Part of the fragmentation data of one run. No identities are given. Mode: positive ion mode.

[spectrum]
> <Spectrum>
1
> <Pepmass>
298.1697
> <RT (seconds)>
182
- (126.0875 m/z, 35)
- (134.0920 m/z, 21)
- (152.0659 m/z, 26)
- (166.0814 m/z, 66)
- (178.0814 m/z, 33)
- (180.0964 m/z, 24)
- (211.1170 m/z, 41)
- (212.1249 m/z, 35)
- (213.1312 m/z, 30)
- (225.1317 m/z, 51)
- (271.1365 m/z, 28)
- (272.1439 m/z, 40)
- (285.1511 m/z, 100)
- (286.1543 m/z, 21)

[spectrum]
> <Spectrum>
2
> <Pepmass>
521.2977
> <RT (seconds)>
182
- (120.0774 m/z, 5)
- (271.1365 m/z, 37)
- (272.1440 m/z, 100)
- (273.1489 m/z, 15)
- (396.2171 m/z, 27)
- (397.2219 m/z, 13)
- (521.2966 m/z, 25)

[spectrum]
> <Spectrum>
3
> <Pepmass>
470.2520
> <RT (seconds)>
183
- (126.0852 m/z, 21)
- (138.0878 m/z, 15)
- (166.0841 m/z, 17)
- (168.0966 m/z, 15)
- (180.0961 m/z, 100)
- (199.1732 m/z, 93)
- (227.1689 m/z, 78)
- (245.1825 m/z, 20)
- (287.1357 m/z, 15)
- (343.1229 m/z, 19)
- (343.1561 m/z, 16)
- (345.1332 m/z, 17)
- (345.1762 m/z, 21)
- (468.2925 m/z, 26)

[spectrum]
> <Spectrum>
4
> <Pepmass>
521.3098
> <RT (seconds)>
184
- (107.0469 m/z, 10)
- (120.0796 m/z, 20)
- (180.1015 m/z, 14)
- (217.1379 m/z, 7)
- (271.1427 m/z, 41)
- (272.1498 m/z, 100)
- (273.1570 m/z, 32)
- (279.1690 m/z, 8)
- (294.1115 m/z, 14)
- (396.2268 m/z, 34)
- (397.2314 m/z, 15)
- (398.2408 m/z, 25)
- (399.2513 m/z, 8)
- (521.3095 m/z, 28)

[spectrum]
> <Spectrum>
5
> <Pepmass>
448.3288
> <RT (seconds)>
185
- (128.0671 m/z, 16)
- (161.1269 m/z, 7)
- (273.2137 m/z, 4)
- (430.3193 m/z, 100)
- (431.3221 m/z, 25)
- (432.3248 m/z, 5)

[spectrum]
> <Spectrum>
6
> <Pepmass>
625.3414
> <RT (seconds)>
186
- (133.0818 m/z, 5)
- (344.1623 m/z, 8)
- (468.2353 m/z, 14)
- (477.9745 m/z, 5)
- (539.9896 m/z, 12)
- (593.3164 m/z, 8)
- (622.0112 m/z, 100)
- (623.0137 m/z, 34)

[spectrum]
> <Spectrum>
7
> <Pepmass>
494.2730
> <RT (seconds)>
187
- (396.3098 m/z, 49)
- (397.3121 m/z, 14)
- (414.3199 m/z, 100)
- (415.3224 m/z, 26)
- (416.3250 m/z, 4)
- (494.2721 m/z, 14)

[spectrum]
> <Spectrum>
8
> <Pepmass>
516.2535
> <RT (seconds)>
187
- (133.0802 m/z, 3)
- (144.0716 m/z, 2)
- (177.1033 m/z, 2)
- (368.3145 m/z, 1)
- (396.3094 m/z, 32)
- (397.3114 m/z, 9)
- (398.3195 m/z, 1)
- (516.2529 m/z, 100)

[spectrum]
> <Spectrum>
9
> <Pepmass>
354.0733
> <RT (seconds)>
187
- (106.0621 m/z, 6)
- (119.0552 m/z, 52)
- (136.0708 m/z, 9)
- (204.0545 m/z, 9)
- (205.0615 m/z, 7)
- (210.0499 m/z, 8)
- (223.0997 m/z, 6)
- (236.0251 m/z, 100)
- (237.0283 m/z, 10)
- (238.0211 m/z, 6)
- (238.0855 m/z, 7)
- (309.1073 m/z, 12)
- (321.0935 m/z, 26)
- (354.0714 m/z, 25)

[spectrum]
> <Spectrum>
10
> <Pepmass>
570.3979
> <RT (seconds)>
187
- (180.0935 m/z, 17)
- (185.1563 m/z, 54)
- (186.1610 m/z, 14)
- (199.1711 m/z, 80)
- (213.1509 m/z, 82)
- (214.1546 m/z, 8)
- (227.1649 m/z, 100)
- (228.1675 m/z, 11)
- (231.1586 m/z, 10)
- (245.1770 m/z, 18)
- (326.2279 m/z, 33)
- (327.2320 m/z, 19)
- (439.3107 m/z, 15)
- (567.3214 m/z, 8)

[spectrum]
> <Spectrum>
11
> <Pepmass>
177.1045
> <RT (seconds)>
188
- (52.8964 m/z, 5)
- (106.0580 m/z, 26)
- (107.0461 m/z, 5)
- (107.0679 m/z, 21)
- (108.0757 m/z, 18)
- (117.0612 m/z, 5)
- (118.0474 m/z, 10)
- (122.0049 m/z, 5)
- (123.0077 m/z, 13)
- (136.0726 m/z, 27)
- (136.9281 m/z, 7)
- (150.0181 m/z, 100)
- (151.0203 m/z, 8)
- (152.0120 m/z, 7)

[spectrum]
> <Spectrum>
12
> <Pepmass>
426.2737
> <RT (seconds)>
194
- (113.0668 m/z, 9)
- (114.0636 m/z, 11)
- (122.0970 m/z, 10)
- (133.0679 m/z, 11)
- (168.0963 m/z, 14)
- (174.0744 m/z, 9)
- (180.1020 m/z, 15)
- (194.1156 m/z, 12)
- (196.0889 m/z, 12)
- (300.1808 m/z, 13)
- (301.1910 m/z, 100)
- (302.1943 m/z, 22)
- (303.2013 m/z, 9)
- (426.2748 m/z, 66)

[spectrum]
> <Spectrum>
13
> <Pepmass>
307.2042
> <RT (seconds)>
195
- (122.0976 m/z, 52)
- (123.1011 m/z, 8)
- (126.0933 m/z, 5)
- (136.1131 m/z, 6)
- (164.1081 m/z, 21)
- (165.0923 m/z, 4)
- (180.1038 m/z, 5)
- (182.1191 m/z, 100)
- (183.1233 m/z, 9)
- (247.1829 m/z, 14)

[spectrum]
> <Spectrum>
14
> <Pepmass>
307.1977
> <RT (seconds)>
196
- (122.0946 m/z, 74)
- (123.0974 m/z, 8)
- (126.0902 m/z, 6)
- (136.1097 m/z, 6)
- (164.1039 m/z, 16)
- (180.1000 m/z, 8)
- (182.1152 m/z, 100)
- (183.1183 m/z, 12)
- (247.1765 m/z, 20)
- (248.1804 m/z, 5)

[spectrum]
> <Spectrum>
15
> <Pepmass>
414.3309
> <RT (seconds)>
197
- (108.0787 m/z, 2)
- (120.0786 m/z, 2)
- (130.0633 m/z, 2)
- (166.0823 m/z, 2)
- (168.1003 m/z, 3)
- (180.0991 m/z, 2)
- (217.0961 m/z, 3)
- (219.1776 m/z, 2)
- (229.1298 m/z, 2)
- (331.2051 m/z, 2)
- (344.1710 m/z, 2)
- (398.3353 m/z, 2)
- (410.1245 m/z, 2)
- (414.3307 m/z, 100)

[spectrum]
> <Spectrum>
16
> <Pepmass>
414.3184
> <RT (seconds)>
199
- (107.0808 m/z, 3)
- (108.0771 m/z, 5)
- (112.0721 m/z, 4)
- (136.0709 m/z, 4)
- (166.0808 m/z, 4)
- (168.0968 m/z, 6)
- (180.0908 m/z, 3)
- (181.0950 m/z, 4)
- (240.0842 m/z, 4)
- (287.1944 m/z, 3)
- (301.1189 m/z, 3)
- (345.1654 m/z, 7)
- (412.3482 m/z, 4)
- (414.3181 m/z, 100)

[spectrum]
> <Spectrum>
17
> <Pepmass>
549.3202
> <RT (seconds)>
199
- (299.1630 m/z, 50)
- (300.1707 m/z, 100)
- (301.1739 m/z, 20)
- (424.2412 m/z, 13)
- (425.2490 m/z, 17)
- (426.2524 m/z, 6)
- (549.3196 m/z, 27)

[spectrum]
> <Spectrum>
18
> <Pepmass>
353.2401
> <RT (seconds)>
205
- (120.0902 m/z, 13)
- (126.1008 m/z, 10)
- (138.0955 m/z, 15)
- (168.1118 m/z, 10)
- (175.1253 m/z, 12)
- (180.1143 m/z, 100)
- (181.1154 m/z, 12)
- (211.1627 m/z, 11)
- (236.0533 m/z, 10)
- (238.1226 m/z, 11)
- (267.1207 m/z, 12)
- (279.1239 m/z, 9)
- (288.1660 m/z, 18)
- (313.2233 m/z, 10)

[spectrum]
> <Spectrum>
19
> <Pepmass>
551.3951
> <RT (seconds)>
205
- (102.0744 m/z, 65)
- (124.0889 m/z, 42)
- (133.0952 m/z, 100)
- (144.0863 m/z, 19)
- (146.1041 m/z, 32)
- (166.1004 m/z, 17)
- (177.1246 m/z, 60)
- (188.1152 m/z, 14)
- (299.1949 m/z, 17)
- (300.2037 m/z, 38)
- (301.2106 m/z, 37)
- (426.3037 m/z, 52)
- (427.3071 m/z, 14)
- (551.3975 m/z, 31)

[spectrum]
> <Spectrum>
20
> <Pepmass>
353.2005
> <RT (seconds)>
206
- (135.1114 m/z, 9)
- (138.0885 m/z, 10)
- (159.1066 m/z, 9)
- (166.0795 m/z, 12)
- (180.0943 m/z, 100)
- (180.1299 m/z, 9)
- (181.0969 m/z, 17)
- (195.1043 m/z, 13)
- (205.1086 m/z, 9)
- (211.1360 m/z, 12)
- (218.1158 m/z, 9)
- (247.1578 m/z, 9)
- (291.1307 m/z, 9)
- (349.1447 m/z, 9)

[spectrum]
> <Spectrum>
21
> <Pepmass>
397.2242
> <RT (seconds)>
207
- (107.0432 m/z, 23)
- (108.0754 m/z, 14)
- (115.9546 m/z, 24)
- (122.0948 m/z, 16)
- (150.0861 m/z, 16)
- (168.0952 m/z, 100)
- (169.0488 m/z, 14)
- (180.0902 m/z, 14)
- (238.1131 m/z, 13)
- (247.9175 m/z, 14)
- (275.1646 m/z, 18)
- (293.1827 m/z, 12)
- (344.1465 m/z, 13)
- (345.0552 m/z, 19)

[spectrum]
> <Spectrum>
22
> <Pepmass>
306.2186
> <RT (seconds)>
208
- (93.0647 m/z, 2)
- (120.0687 m/z, 2)
- (121.0924 m/z, 2)
- (122.0840 m/z, 3)
- (123.0369 m/z, 3)
- (126.0811 m/z, 3)
- (138.0803 m/z, 3)
- (147.0685 m/z, 3)
- (147.1022 m/z, 3)
- (162.0777 m/z, 3)
- (166.0759 m/z, 2)
- (180.0887 m/z, 16)
- (266.1339 m/z, 2)
- (306.2179 m/z, 100)

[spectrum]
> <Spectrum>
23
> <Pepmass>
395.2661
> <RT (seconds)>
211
- (147.0708 m/z, 51)
- (151.0670 m/z, 34)
- (161.0863 m/z, 42)
- (163.0651 m/z, 51)
- (165.0784 m/z, 41)
- (175.0652 m/z, 41)
- (185.0856 m/z, 45)
- (227.1671 m/z, 57)
- (245.1754 m/z, 60)
- (255.1593 m/z, 39)
- (330.2245 m/z, 60)
- (359.2469 m/z, 100)
- (360.2312 m/z, 35)
- (377.2563 m/z, 59)

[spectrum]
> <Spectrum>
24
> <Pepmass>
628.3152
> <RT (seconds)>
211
- (102.0611 m/z, 51)
- (124.0729 m/z, 47)
- (133.0779 m/z, 100)
- (144.0676 m/z, 31)
- (146.0849 m/z, 35)
- (155.0899 m/z, 18)
- (166.0795 m/z, 18)
- (168.0972 m/z, 14)
- (177.1015 m/z, 67)
- (178.1041 m/z, 9)
- (188.0914 m/z, 18)
- (221.1243 m/z, 16)
- (336.1501 m/z, 69)
- (337.1530 m/z, 17)

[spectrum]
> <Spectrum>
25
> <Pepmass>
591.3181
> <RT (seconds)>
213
- (102.0594 m/z, 34)
- (124.0721 m/z, 28)
- (133.0766 m/z, 100)
- (144.0664 m/z, 37)
- (145.0067 m/z, 21)
- (166.0782 m/z, 24)
- (168.0948 m/z, 32)
- (177.1000 m/z, 38)
- (180.0892 m/z, 34)
- (189.0296 m/z, 20)
- (196.0724 m/z, 24)
- (233.0494 m/z, 27)
- (345.1530 m/z, 24)
- (470.2336 m/z, 20)

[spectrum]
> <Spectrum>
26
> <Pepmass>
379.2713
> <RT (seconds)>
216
- (147.0711 m/z, 87)
- (151.0660 m/z, 26)
- (161.0844 m/z, 27)
- (163.0648 m/z, 49)
- (175.0646 m/z, 48)
- (175.0997 m/z, 36)
- (203.0944 m/z, 28)
- (227.1662 m/z, 22)
- (245.1746 m/z, 44)
- (255.1578 m/z, 24)
- (273.1676 m/z, 37)
- (290.1918 m/z, 27)
- (344.2369 m/z, 100)
- (361.2616 m/z, 99)

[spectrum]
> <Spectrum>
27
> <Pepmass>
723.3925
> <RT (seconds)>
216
- (102.0613 m/z, 21)
- (124.0729 m/z, 39)
- (133.0773 m/z, 92)
- (144.0673 m/z, 63)
- (146.0845 m/z, 46)
- (166.0795 m/z, 89)
- (168.0943 m/z, 33)
- (177.1001 m/z, 100)
- (188.0922 m/z, 51)
- (210.1034 m/z, 33)
- (221.1225 m/z, 26)
- (232.1152 m/z, 26)
- (235.7763 m/z, 18)
- (254.1243 m/z, 28)

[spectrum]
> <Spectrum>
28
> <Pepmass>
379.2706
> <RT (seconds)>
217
- (147.0709 m/z, 62)
- (151.0659 m/z, 39)
- (161.0849 m/z, 27)
- (163.0645 m/z, 60)
- (175.0638 m/z, 54)
- (175.0999 m/z, 39)
- (189.0794 m/z, 25)
- (245.1730 m/z, 50)
- (255.1567 m/z, 29)
- (273.1669 m/z, 43)
- (344.2357 m/z, 100)
- (345.2377 m/z, 28)
- (361.2607 m/z, 90)
- (362.2616 m/z, 27)

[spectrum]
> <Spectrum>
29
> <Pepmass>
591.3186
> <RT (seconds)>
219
- (102.0615 m/z, 64)
- (117.0838 m/z, 23)
- (124.0727 m/z, 68)
- (133.0772 m/z, 100)
- (144.0662 m/z, 18)
- (146.0836 m/z, 31)
- (155.0864 m/z, 24)
- (168.0936 m/z, 16)
- (177.1003 m/z, 56)
- (180.0887 m/z, 38)
- (188.0903 m/z, 19)
- (196.0760 m/z, 19)
- (470.2310 m/z, 15)
- (481.2297 m/z, 19)

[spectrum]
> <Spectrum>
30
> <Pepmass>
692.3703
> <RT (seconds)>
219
- (102.0602 m/z, 41)
- (124.0719 m/z, 28)
- (133.0771 m/z, 100)
- (134.0799 m/z, 12)
- (138.0227 m/z, 11)
- (144.0677 m/z, 20)
- (146.0846 m/z, 26)
- (166.0783 m/z, 39)
- (168.0950 m/z, 15)
- (177.1006 m/z, 78)
- (188.0883 m/z, 15)
- (221.1217 m/z, 17)
- (359.0796 m/z, 13)
- (525.2493 m/z, 12)

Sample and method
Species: Homo sapiens
Mass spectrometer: maXis
Preparation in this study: C18 reversed-phase LC-MS/MS, positive polarity, maXis instrument.
Clinical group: inflammatory bowel disease
Method: C18 LC-MS/MS, positive mode, maXis
Material: stool
Study: IBD Biobank Stool Samples - C18-LC-MS/MS Positive Polarity
Tags: Human, IBD, Stool
